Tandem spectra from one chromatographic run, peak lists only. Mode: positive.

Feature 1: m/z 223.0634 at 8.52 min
209.0141	100
207.0330	74
190.9990	64
155.9730	57
132.9580	41
177.9599	38
142.9683	29
169.0394	28
156.9799	24
159.9386	22
171.0158	22
208.0328	22
114.9350	21
130.9738	21
120.9568	19

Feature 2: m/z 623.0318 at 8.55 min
540.0060	100
623.0323	100
477.9890	42
558.0163	36
475.9932	25
393.9703	22
455.9870	22
413.9774	14
415.9730	12
331.9536	12
541.0093	11
351.9595	9
457.9845	7
289.9436	7
373.9631	5
395.9675	5
290.9273	5
478.9881	5
333.9504	5
287.9467	4
329.9584	4
353.9551	4
291.9380	4

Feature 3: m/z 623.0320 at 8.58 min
623.0313	100
540.0057	93
477.9893	38
558.0171	31
475.9930	23
393.9699	21
455.9865	18
413.9766	16
415.9721	13
331.9537	11
541.0089	11
289.9429	7
351.9603	7
457.9822	5
373.9638	4
353.9554	4
559.0181	4
478.9867	4
269.9360	4
395.9670	4
290.9295	4
291.9382	4
287.9477	4

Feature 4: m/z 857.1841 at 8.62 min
857.1890	100
223.0620	28
299.0603	21
356.0735	21
355.0708	19
301.0594	16
300.0632	16
225.0466	15
357.0715	13
360.0278	10
359.0337	9
285.0103	8
429.0931	8
281.0522	7
371.1083	6
287.0176	6
361.0289	6
297.0795	6
430.0911	5
375.0892	5
373.0930	5
228.0453	5
302.0584	5
307.0131	5
358.0668	4
362.0258	4
224.0690	4
451.0879	4
441.2860	4
374.1057	4
286.0190	3
389.1394	3
303.0627	3
374.0809	3

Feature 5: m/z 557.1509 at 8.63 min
557.1471	100
301.0598	16
357.0685	11
226.0478	9
225.0520	9
299.0607	9
227.0437	8
361.0289	6
356.0690	6
223.0629	6
241.0914	5
287.0132	5
240.0950	5
358.0717	5
300.0615	5
286.0074	4
281.0448	4
359.0399	4
282.2729	4
302.0543	4
375.0712	4
229.0176	3
147.1212	3
239.0922	3
555.4044	3
224.0540	3
213.0108	3
372.1003	3
329.0973	3
186.9412	3
268.9968	3
212.0938	3
314.1475	3

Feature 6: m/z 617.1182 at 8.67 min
617.1201	100
301.0600	6
299.0617	6
357.0650	5
223.0633	5
300.0607	4
225.0460	3
224.0635	3
225.0609	3
356.0769	3
227.0410	3
540.0079	3
355.0685	2
302.0565	2
558.0144	2
477.9894	2
358.0724	2
226.0422	2
331.9559	2
281.0537	2
393.9679	1
228.0451	1
287.0134	1
359.0623	1
615.5872	1
284.0447	1
375.0772	1
303.0572	1
286.0175	1
373.1010	1
285.0203	1
303.0219	1
413.9830	1
283.0482	1
241.0869	1
282.0530	1

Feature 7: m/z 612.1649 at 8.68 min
299.0614	100
223.0625	69
355.0697	59
225.0443	42
300.0622	26
356.0698	21
285.0099	15
224.0651	14
301.0586	12
281.0514	11
357.0684	11
226.0428	8
297.0806	8
373.0772	6
227.0403	5
303.0188	5
227.0211	5
609.3395	4
266.9948	4
286.0090	3
371.1005	3
207.0346	3
167.0554	3
298.0811	3
282.0518	2

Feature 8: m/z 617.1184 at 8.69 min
617.1201	100
301.0606	10
299.0639	8
223.0636	8
225.0475	8
357.0685	7
300.0627	7
227.0424	4
224.0645	3
302.0616	3
226.0458	3
540.0070	3
358.0674	3
355.0710	3
356.0699	3
283.0480	2
285.0121	2
477.9925	1
375.0803	1
359.0641	1
282.0536	1
558.0178	1
281.0505	1
286.0140	1
287.0126	1
413.9810	1
455.9853	1
298.0835	1
167.0529	1
373.0811	1
303.0191	1
393.9691	1
228.0441	1
376.0812	1
284.0481	1
229.0363	1

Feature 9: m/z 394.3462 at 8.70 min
394.3492	100
134.0957	11
149.0205	7
148.1221	4
97.1041	4
125.0945	4
281.0590	4

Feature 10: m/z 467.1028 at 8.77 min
467.1022	100
310.3226	5
361.0276	4
95.0859	4
283.2580	3
329.1720	3
465.2346	3
229.0322	3
300.0510	3

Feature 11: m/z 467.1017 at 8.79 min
467.1006	100
361.0242	3
226.0405	3
167.0585	2
227.0440	2
300.0634	1
301.0531	1
362.0174	1
360.0198	1
154.0836	1
175.1461	1
235.1242	1
214.1854	1
283.2516	1
465.2262	1
225.0481	1
310.3123	1

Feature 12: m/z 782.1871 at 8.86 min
782.1870	100
357.0678	10
355.0697	7
356.0704	7
299.0625	5
361.0261	5
358.0674	4
301.0602	4
373.0976	4
300.0619	4
223.0634	3
359.0281	3
360.0293	3
431.0873	3
371.1015	2
372.1036	2
359.0665	2
167.0557	2
287.0086	2
362.0262	2
225.0604	2
224.0634	2
285.0106	2
225.0450	2
430.0891	2
286.0114	2
432.0835	1
374.0953	1
429.0874	1
302.0607	1
375.0875	1
227.0406	1
447.1180	1
226.0454	1
343.0143	1
297.0829	1

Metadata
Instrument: maXis
Sample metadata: method: positive ESI, C18, maXis qTOF; run type: blank
Project: BileAcid - AnimalExtracts 88 positive
